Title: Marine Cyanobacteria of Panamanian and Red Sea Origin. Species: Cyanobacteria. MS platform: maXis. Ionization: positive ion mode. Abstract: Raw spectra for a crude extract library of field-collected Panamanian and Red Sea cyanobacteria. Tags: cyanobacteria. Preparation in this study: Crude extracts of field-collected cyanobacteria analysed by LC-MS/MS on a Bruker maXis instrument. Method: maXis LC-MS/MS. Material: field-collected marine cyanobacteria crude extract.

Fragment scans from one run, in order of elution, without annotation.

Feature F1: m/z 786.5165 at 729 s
msms <- data.frame(mz = c(272.164, 282.149, 300.159, 318.171, 328.155, 346.167, 347.169, 364.175, 554.346, 614.367, 666.472, 726.491, 727.496, 786.514),
  RelativeIntensity = c(446, 604, 1038, 961, 682, 2939, 651, 499, 335, 713, 421, 1472, 746, 10000))

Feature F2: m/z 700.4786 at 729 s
msms <- data.frame(mz = c(228.143, 230.148, 246.151, 256.132, 274.143, 302.141, 320.149, 321.154, 420.242, 528.331, 588.351, 640.455, 641.459, 700.475),
  RelativeIntensity = c(306, 333, 401, 847, 1055, 795, 2454, 740, 277, 1311, 461, 1000, 629, 10000))

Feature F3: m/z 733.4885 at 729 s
msms <- data.frame(mz = c(261.074, 279.084, 280.086, 449.213, 561.341, 562.339, 618.408, 621.354, 673.465, 674.464, 730.518, 731.521, 731.577, 733.485),
  RelativeIntensity = c(514, 773, 523, 1085, 2041, 839, 514, 735, 1622, 481, 1934, 1593, 608, 10000))

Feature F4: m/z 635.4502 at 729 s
msms <- data.frame(mz = c(191.182, 279.041, 318.248, 409.183, 410.186, 521.303, 522.307, 523.327, 525.318, 616.559, 632.465, 633.431, 633.535, 635.448),
  RelativeIntensity = c(989, 662, 746, 1530, 671, 961, 597, 1082, 1054, 699, 1110, 8125, 980, 10000))

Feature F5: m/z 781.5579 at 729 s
msms <- data.frame(mz = c(254.154, 272.163, 282.148, 300.160, 318.172, 328.153, 346.165, 364.177, 420.237, 614.366, 666.469, 674.386, 726.491, 781.555),
  RelativeIntensity = c(2477, 2454, 2859, 5229, 4231, 2783, 10000, 2615, 2321, 3586, 2142, 1859, 7573, 1548))

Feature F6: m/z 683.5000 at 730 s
msms <- data.frame(mz = c(233.122, 237.121, 265.107, 306.130, 335.220, 391.278, 458.243, 514.315, 519.364, 520.364, 571.367, 626.435, 681.491, 683.495),
  RelativeIntensity = c(1115, 1660, 1154, 1293, 2725, 1154, 1154, 1674, 5791, 2180, 1204, 1382, 1154, 10000))

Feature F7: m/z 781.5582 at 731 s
msms <- data.frame(mz = c(254.154, 272.163, 282.149, 300.159, 318.171, 328.156, 346.165, 347.166, 364.174, 420.239, 614.368, 666.464, 726.490, 781.553),
  RelativeIntensity = c(1750, 1584, 1931, 3787, 2256, 2389, 10000, 2064, 2834, 1948, 2690, 2883, 5010, 1057))

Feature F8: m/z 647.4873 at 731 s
msms <- data.frame(mz = c(245.222, 262.257, 264.269, 279.086, 282.273, 346.266, 389.227, 390.242, 630.617, 631.626, 643.330, 644.493, 645.456, 647.482),
  RelativeIntensity = c(600, 1241, 770, 608, 689, 836, 576, 1549, 1192, 949, 868, 544, 900, 10000))

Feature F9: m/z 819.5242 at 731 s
msms <- data.frame(mz = c(146.118, 323.110, 645.418, 647.370, 648.386, 649.381, 699.475, 707.400, 759.501, 760.498, 815.542, 816.563, 817.561, 819.520),
  RelativeIntensity = c(3816, 1423, 1234, 1801, 1335, 1348, 983, 1247, 2935, 1322, 1423, 3274, 2532, 10000))

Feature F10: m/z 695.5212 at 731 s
msms <- data.frame(mz = c(228.139, 246.147, 256.131, 274.143, 292.154, 302.137, 320.148, 394.223, 416.203, 506.346, 507.353, 528.331, 588.352, 640.455),
  RelativeIntensity = c(1433, 2174, 3000, 3882, 2421, 2576, 10000, 1857, 1509, 3044, 1315, 4170, 1879, 3762))

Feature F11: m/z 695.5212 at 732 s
msms <- data.frame(mz = c(228.137, 246.147, 256.132, 274.143, 292.152, 302.141, 320.149, 376.215, 394.221, 416.207, 506.347, 528.328, 588.347, 640.454),
  RelativeIntensity = c(2360, 2520, 3374, 5249, 2808, 4114, 10000, 1960, 2966, 3167, 4900, 8760, 3374, 7378))

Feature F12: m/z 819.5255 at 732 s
msms <- data.frame(mz = c(146.118, 324.135, 374.189, 519.365, 587.361, 647.389, 648.385, 699.475, 707.392, 759.499, 760.502, 816.560, 817.561, 819.522),
  RelativeIntensity = c(4485, 968, 988, 1240, 1593, 2046, 938, 1149, 1542, 2479, 1392, 2703, 2178, 10000))

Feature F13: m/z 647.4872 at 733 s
msms <- data.frame(mz = c(145.102, 191.183, 262.254, 263.255, 264.268, 297.095, 298.098, 346.272, 535.347, 630.620, 631.614, 632.628, 645.484, 647.486),
  RelativeIntensity = c(876, 908, 1215, 1299, 1183, 1710, 845, 898, 1035, 2175, 1458, 940, 1796, 10000))

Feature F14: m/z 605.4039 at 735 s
msms <- data.frame(mz = c(111.042, 161.055, 225.075, 276.119, 350.192, 378.190, 433.256, 490.305, 493.278, 530.375, 545.364, 602.438, 603.458, 605.403),
  RelativeIntensity = c(840, 1019, 1433, 784, 806, 750, 1736, 773, 840, 1187, 941, 2532, 10000, 6250))

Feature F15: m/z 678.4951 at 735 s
msms <- data.frame(mz = c(228.137, 246.151, 256.133, 274.142, 284.127, 292.153, 302.137, 320.150, 321.153, 376.215, 394.227, 506.349, 507.355, 519.362),
  RelativeIntensity = c(1539, 2319, 2382, 1948, 1144, 1415, 1527, 10000, 2281, 2150, 2357, 3921, 1710, 1672))

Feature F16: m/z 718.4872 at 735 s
msms <- data.frame(mz = c(211.063, 236.096, 299.212, 395.242, 495.241, 506.344, 536.494, 546.336, 547.333, 658.463, 715.503, 716.448, 716.517, 718.485),
  RelativeIntensity = c(1107, 893, 814, 1187, 802, 1028, 916, 870, 1039, 972, 916, 814, 1006, 10000))

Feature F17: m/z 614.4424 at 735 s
msms <- data.frame(mz = c(116.108, 122.096, 133.099, 163.114, 210.074, 239.091, 316.111, 320.147, 372.184, 390.190, 502.311, 503.315, 559.377, 614.440),
  RelativeIntensity = c(298, 326, 374, 302, 319, 309, 394, 309, 453, 1471, 1642, 1046, 274, 10000))

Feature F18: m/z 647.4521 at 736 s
msms <- data.frame(mz = c(122.095, 262.252, 293.065, 297.096, 405.189, 423.197, 424.199, 535.323, 536.329, 537.324, 630.621, 631.622, 645.490, 647.451),
  RelativeIntensity = c(170, 158, 127, 247, 133, 640, 119, 1614, 504, 119, 322, 183, 239, 10000))

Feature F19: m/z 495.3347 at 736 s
msms <- data.frame(mz = c(109.063, 123.115, 147.079, 153.052, 181.049, 182.054, 199.059, 200.067, 207.098, 225.047, 255.122, 256.127, 475.292, 493.449),
  RelativeIntensity = c(2739, 941, 734, 2078, 10000, 1333, 5684, 1125, 697, 734, 3813, 1919, 734, 990))

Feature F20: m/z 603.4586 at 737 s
msms <- data.frame(mz = c(124.026, 142.059, 145.111, 179.071, 193.120, 275.200, 276.135, 277.217, 309.303, 490.315, 545.405, 600.424, 601.450, 603.459),
  RelativeIntensity = c(731, 535, 601, 961, 655, 961, 633, 644, 644, 699, 666, 808, 1844, 10000))

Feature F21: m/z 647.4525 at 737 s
msms <- data.frame(mz = c(122.097, 177.054, 262.249, 297.095, 405.189, 423.198, 424.201, 517.311, 535.325, 535.397, 536.328, 644.541, 645.479, 647.451),
  RelativeIntensity = c(205, 170, 148, 198, 244, 827, 248, 212, 1915, 224, 813, 145, 157, 10000))

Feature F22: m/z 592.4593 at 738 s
msms <- data.frame(mz = c(150.091, 174.129, 177.128, 202.123, 204.138, 248.126, 276.124, 277.127, 294.136, 295.135, 350.196, 351.197, 589.402, 590.438),
  RelativeIntensity = c(1605, 3506, 2399, 3811, 9380, 2316, 10000, 3459, 5459, 2168, 8784, 3579, 1992, 2158))

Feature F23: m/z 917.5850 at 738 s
msms <- data.frame(mz = c(386.146, 503.248, 552.269, 565.251, 566.244, 579.260, 580.265, 607.254, 639.287, 640.278, 854.586, 914.599, 915.605, 917.588),
  RelativeIntensity = c(1638, 1724, 1828, 2363, 1724, 5812, 3845, 4019, 4915, 2156, 2656, 7969, 9863, 10000))

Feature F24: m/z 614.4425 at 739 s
msms <- data.frame(mz = c(316.116, 334.127, 372.178, 390.190, 391.192, 428.238, 446.251, 502.315, 503.318, 504.319, 558.376, 559.382, 611.424, 614.440),
  RelativeIntensity = c(85, 68, 164, 1301, 392, 127, 95, 2830, 1022, 179, 146, 58, 64, 10000))

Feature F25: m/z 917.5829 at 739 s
msms <- data.frame(mz = c(552.273, 566.254, 579.261, 580.260, 606.242, 607.256, 639.282, 640.286, 742.440, 854.576, 855.588, 914.596, 915.608, 917.589),
  RelativeIntensity = c(1815, 1655, 4739, 3218, 1628, 3098, 3418, 1923, 2069, 2576, 2177, 9824, 7437, 10000))

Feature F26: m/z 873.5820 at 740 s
msms <- data.frame(mz = c(367.179, 372.178, 390.189, 405.235, 507.304, 535.268, 592.275, 593.280, 619.430, 791.579, 813.553, 814.560, 871.567, 873.579),
  RelativeIntensity = c(947, 2247, 1389, 974, 1194, 2203, 1115, 947, 982, 991, 2559, 2399, 1337, 10000))

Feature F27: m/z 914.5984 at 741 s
msms <- data.frame(mz = c(259.167, 351.110, 372.182, 503.241, 565.241, 579.256, 580.267, 606.245, 607.252, 639.284, 854.573, 855.569, 912.592, 914.596),
  RelativeIntensity = c(1693, 1560, 1454, 1573, 1707, 3201, 1479, 1614, 2373, 2773, 3320, 2427, 1853, 10000))

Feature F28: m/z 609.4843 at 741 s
msms <- data.frame(mz = c(121.066, 149.132, 191.189, 202.121, 204.138, 209.077, 232.133, 276.124, 294.133, 350.198, 351.200, 390.188, 480.324, 502.312),
  RelativeIntensity = c(2494, 2544, 2070, 2219, 7632, 2219, 1945, 8604, 3042, 4739, 2817, 2842, 1995, 10000))

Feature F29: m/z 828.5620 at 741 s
msms <- data.frame(mz = c(146.115, 308.167, 333.100, 401.264, 477.320, 569.395, 656.410, 716.428, 768.531, 769.542, 825.555, 826.556, 826.651, 828.556),
  RelativeIntensity = c(1216, 890, 1354, 927, 1028, 865, 2006, 952, 1466, 1428, 1153, 1466, 1165, 10000))

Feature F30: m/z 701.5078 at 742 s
msms <- data.frame(mz = c(247.129, 256.131, 274.143, 302.139, 320.149, 321.154, 459.318, 482.273, 487.317, 528.320, 529.338, 589.386, 640.450, 701.502),
  RelativeIntensity = c(649, 1237, 2241, 1320, 2218, 693, 2152, 826, 804, 721, 715, 1697, 1076, 10000))

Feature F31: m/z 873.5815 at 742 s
msms <- data.frame(mz = c(303.169, 372.179, 405.238, 406.236, 463.307, 535.270, 536.272, 593.275, 813.552, 814.553, 815.567, 870.605, 871.576, 873.579),
  RelativeIntensity = c(815, 1076, 915, 738, 1007, 1583, 869, 1022, 3667, 1753, 1245, 792, 1637, 10000))

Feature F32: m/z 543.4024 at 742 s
msms <- data.frame(mz = c(119.051, 146.119, 194.877, 217.162, 262.142, 315.194, 332.289, 526.466, 529.922, 540.417, 541.385, 541.443, 541.485, 543.401),
  RelativeIntensity = c(680, 527, 546, 555, 527, 766, 546, 699, 613, 986, 1226, 900, 833, 10000))

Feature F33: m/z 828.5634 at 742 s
msms <- data.frame(mz = c(328.154, 419.273, 544.286, 545.272, 656.411, 657.404, 657.451, 716.429, 717.434, 768.539, 825.605, 826.548, 826.705, 828.561),
  RelativeIntensity = c(927, 927, 1023, 1227, 1360, 963, 1469, 1312, 914, 1744, 1107, 951, 914, 10000))

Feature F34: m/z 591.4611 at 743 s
msms <- data.frame(mz = c(191.176, 250.252, 276.122, 303.229, 363.252, 497.283, 503.352, 537.438, 575.467, 588.431, 589.393, 589.438, 589.475, 591.459),
  RelativeIntensity = c(1877, 782, 2142, 842, 1841, 914, 854, 806, 987, 1191, 1456, 3298, 3357, 10000))

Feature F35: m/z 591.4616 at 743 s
msms <- data.frame(mz = c(147.079, 147.119, 185.136, 191.181, 204.140, 249.148, 291.216, 311.233, 346.249, 363.251, 588.417, 588.489, 589.434, 591.458),
  RelativeIntensity = c(723, 1152, 664, 1211, 703, 869, 791, 674, 1582, 1270, 713, 771, 1973, 10000))

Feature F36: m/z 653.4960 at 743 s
msms <- data.frame(mz = c(181.124, 251.092, 279.088, 297.097, 314.209, 316.190, 363.223, 409.218, 633.621, 649.470, 650.464, 651.420, 651.477, 653.496),
  RelativeIntensity = c(909, 623, 876, 696, 623, 598, 573, 1138, 590, 844, 3030, 647, 2162, 10000))

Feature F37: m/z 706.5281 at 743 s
msms <- data.frame(mz = c(233.082, 279.084, 324.145, 336.149, 370.149, 392.276, 438.286, 482.276, 593.331, 594.396, 702.507, 703.507, 704.492, 706.522),
  RelativeIntensity = c(874, 1385, 1631, 1685, 1663, 1055, 1333, 1162, 991, 1194, 2888, 2771, 1396, 10000))

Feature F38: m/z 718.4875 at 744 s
msms <- data.frame(mz = c(109.099, 348.144, 372.218, 394.226, 506.347, 524.359, 546.346, 658.466, 659.468, 715.523, 716.415, 716.517, 716.574, 718.486),
  RelativeIntensity = c(1328, 2196, 2335, 1874, 2712, 1818, 1917, 2559, 2335, 1637, 1343, 2322, 1482, 10000))

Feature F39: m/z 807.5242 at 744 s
msms <- data.frame(mz = c(146.115, 184.075, 275.091, 291.084, 293.103, 309.094, 311.111, 351.114, 374.162, 392.167, 745.487, 747.493, 805.509, 807.520),
  RelativeIntensity = c(1279, 1085, 1483, 1409, 2067, 1158, 1798, 1140, 1344, 2012, 1242, 3105, 8638, 10000))

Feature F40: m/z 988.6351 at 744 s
msms <- data.frame(mz = c(335.149, 340.191, 347.148, 358.204, 432.204, 433.208, 450.300, 636.377, 816.482, 928.613, 929.613, 985.633, 986.622, 988.634),
  RelativeIntensity = c(579, 966, 528, 559, 604, 572, 636, 521, 604, 750, 884, 1665, 2231, 10000))

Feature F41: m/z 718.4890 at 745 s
msms <- data.frame(mz = c(146.118, 235.165, 265.069, 282.093, 348.136, 348.164, 394.222, 506.347, 524.362, 547.330, 607.353, 658.461, 716.506, 718.490),
  RelativeIntensity = c(1853, 1853, 2988, 1633, 3147, 1733, 2927, 1992, 2151, 2172, 2052, 4482, 4382, 10000))

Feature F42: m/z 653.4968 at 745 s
msms <- data.frame(mz = c(147.122, 193.085, 251.206, 256.157, 265.067, 297.100, 318.205, 344.183, 519.612, 607.386, 650.469, 651.491, 651.613, 653.496),
  RelativeIntensity = c(533, 585, 742, 533, 611, 725, 576, 707, 533, 568, 1791, 2000, 751, 10000))

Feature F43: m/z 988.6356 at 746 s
msms <- data.frame(mz = c(329.144, 375.141, 386.196, 404.213, 432.199, 449.214, 547.431, 928.611, 929.606, 932.580, 984.738, 985.636, 986.618, 988.633),
  RelativeIntensity = c(526, 542, 655, 494, 1294, 601, 510, 1138, 730, 666, 494, 1401, 2803, 10000))

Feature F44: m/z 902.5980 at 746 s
msms <- data.frame(mz = c(285.113, 303.119, 321.134, 349.127, 350.134, 607.253, 609.249, 627.251, 839.565, 840.567, 845.540, 899.594, 900.592, 902.594),
  RelativeIntensity = c(1122, 1378, 1025, 1747, 1130, 1218, 1274, 1403, 1122, 1418, 1210, 4968, 7148, 10000))

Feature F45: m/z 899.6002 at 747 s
msms <- data.frame(mz = c(331.125, 349.130, 358.165, 367.132, 388.174, 406.187, 787.448, 839.574, 840.569, 842.564, 895.565, 897.516, 897.616, 899.598),
  RelativeIntensity = c(1692, 1307, 1263, 1187, 1406, 2571, 1252, 2208, 1527, 1428, 1088, 1626, 1198, 10000))

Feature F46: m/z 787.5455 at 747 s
msms <- data.frame(mz = c(193.134, 277.153, 305.150, 311.111, 323.161, 360.227, 593.410, 615.395, 616.402, 705.551, 706.542, 727.525, 728.527, 787.545),
  RelativeIntensity = c(875, 918, 1076, 674, 983, 883, 1219, 1105, 667, 1471, 1097, 3127, 1364, 10000))

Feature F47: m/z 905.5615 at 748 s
msms <- data.frame(mz = c(303.122, 321.133, 331.119, 332.128, 342.173, 349.127, 423.201, 842.573, 845.541, 846.551, 901.587, 902.599, 903.599, 905.559),
  RelativeIntensity = c(942, 886, 775, 897, 719, 3450, 1109, 1121, 1215, 1940, 1031, 6328, 3940, 10000))

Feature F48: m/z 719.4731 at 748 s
msms <- data.frame(mz = c(221.074, 265.068, 267.086, 335.216, 348.149, 495.203, 607.345, 608.349, 609.352, 610.359, 663.395, 717.509, 717.565, 719.470),
  RelativeIntensity = c(548, 1028, 769, 474, 511, 548, 1667, 591, 492, 480, 898, 745, 714, 10000))

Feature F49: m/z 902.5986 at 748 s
msms <- data.frame(mz = c(285.114, 303.124, 321.133, 331.117, 349.126, 406.189, 423.203, 424.206, 839.575, 842.578, 845.537, 899.595, 900.593, 902.597),
  RelativeIntensity = c(1427, 879, 1318, 1183, 3137, 953, 1473, 960, 1771, 1691, 1521, 6060, 5586, 10000))

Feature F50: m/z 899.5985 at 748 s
msms <- data.frame(mz = c(331.120, 342.172, 349.129, 360.174, 406.185, 730.453, 839.570, 840.572, 841.586, 842.573, 843.577, 896.729, 897.625, 899.596),
  RelativeIntensity = c(1232, 1957, 1936, 1470, 1812, 1377, 2629, 1895, 1335, 2878, 2091, 1201, 1490, 10000))

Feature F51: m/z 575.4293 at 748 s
msms <- data.frame(mz = c(177.057, 191.178, 198.150, 199.145, 237.152, 263.231, 295.190, 296.196, 358.257, 375.196, 557.452, 572.435, 573.445, 575.428),
  RelativeIntensity = c(833, 617, 617, 561, 627, 674, 1627, 739, 589, 589, 599, 1207, 2273, 10000))

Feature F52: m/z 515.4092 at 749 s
msms <- data.frame(mz = c(165.094, 169.083, 177.095, 193.120, 194.125, 222.041, 237.109, 238.113, 239.119, 299.056, 471.406, 512.448, 513.436, 515.406),
  RelativeIntensity = c(339, 239, 243, 7930, 1022, 385, 3306, 352, 344, 302, 323, 331, 302, 10000))

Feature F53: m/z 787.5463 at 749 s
msms <- data.frame(mz = c(306.133, 323.158, 435.279, 593.422, 615.404, 616.409, 705.541, 706.539, 727.522, 728.522, 784.193, 785.183, 785.547, 787.544),
  RelativeIntensity = c(942, 936, 901, 936, 984, 721, 984, 1130, 3625, 1815, 1019, 1157, 873, 10000))

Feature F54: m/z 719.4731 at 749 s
msms <- data.frame(mz = c(193.092, 195.099, 257.110, 258.153, 267.082, 285.101, 348.143, 437.207, 607.348, 609.362, 663.410, 716.503, 717.524, 719.472),
  RelativeIntensity = c(649, 928, 838, 702, 1011, 740, 1185, 634, 1600, 1049, 596, 936, 974, 10000))

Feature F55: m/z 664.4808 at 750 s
msms <- data.frame(mz = c(234.147, 260.128, 278.139, 279.141, 324.144, 334.201, 380.206, 440.230, 441.234, 492.333, 552.353, 553.359, 662.495, 664.479),
  RelativeIntensity = c(948, 776, 2510, 767, 1184, 1240, 1489, 2466, 858, 1317, 4365, 1449, 2361, 10000))

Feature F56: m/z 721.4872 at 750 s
msms <- data.frame(mz = c(161.054, 205.090, 221.078, 239.097, 267.088, 279.156, 285.098, 335.220, 348.143, 549.343, 607.345, 661.451, 719.471, 721.486),
  RelativeIntensity = c(747, 875, 1193, 1002, 2162, 1144, 843, 763, 883, 970, 1025, 1073, 8848, 10000))

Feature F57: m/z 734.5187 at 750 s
msms <- data.frame(mz = c(348.143, 376.172, 404.252, 492.331, 498.379, 510.263, 522.328, 562.366, 562.400, 622.399, 665.297, 673.466, 731.513, 734.517),
  RelativeIntensity = c(566, 1252, 634, 1155, 536, 611, 830, 596, 687, 913, 792, 875, 657, 10000))

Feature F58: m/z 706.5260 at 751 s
msms <- data.frame(mz = c(128.034, 227.202, 262.147, 280.152, 281.157, 306.131, 326.161, 327.172, 438.283, 594.396, 703.504, 703.590, 704.484, 706.522),
  RelativeIntensity = c(1521, 1057, 1034, 1788, 1219, 1394, 1057, 1022, 2751, 1487, 1348, 1289, 1348, 10000))

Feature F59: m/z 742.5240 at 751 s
msms <- data.frame(mz = c(146.116, 189.104, 281.043, 406.155, 518.268, 519.354, 630.406, 631.402, 738.619, 739.587, 739.633, 740.430, 740.623, 742.524),
  RelativeIntensity = c(873, 817, 901, 930, 1254, 831, 3113, 1295, 1169, 1295, 1212, 1113, 1521, 10000))

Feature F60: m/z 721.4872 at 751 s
msms <- data.frame(mz = c(221.081, 222.087, 239.092, 249.076, 258.149, 267.088, 268.089, 348.147, 549.347, 607.342, 661.464, 662.470, 719.472, 721.487),
  RelativeIntensity = c(2224, 855, 1074, 1693, 936, 3323, 826, 757, 1230, 994, 1370, 999, 7896, 10000))
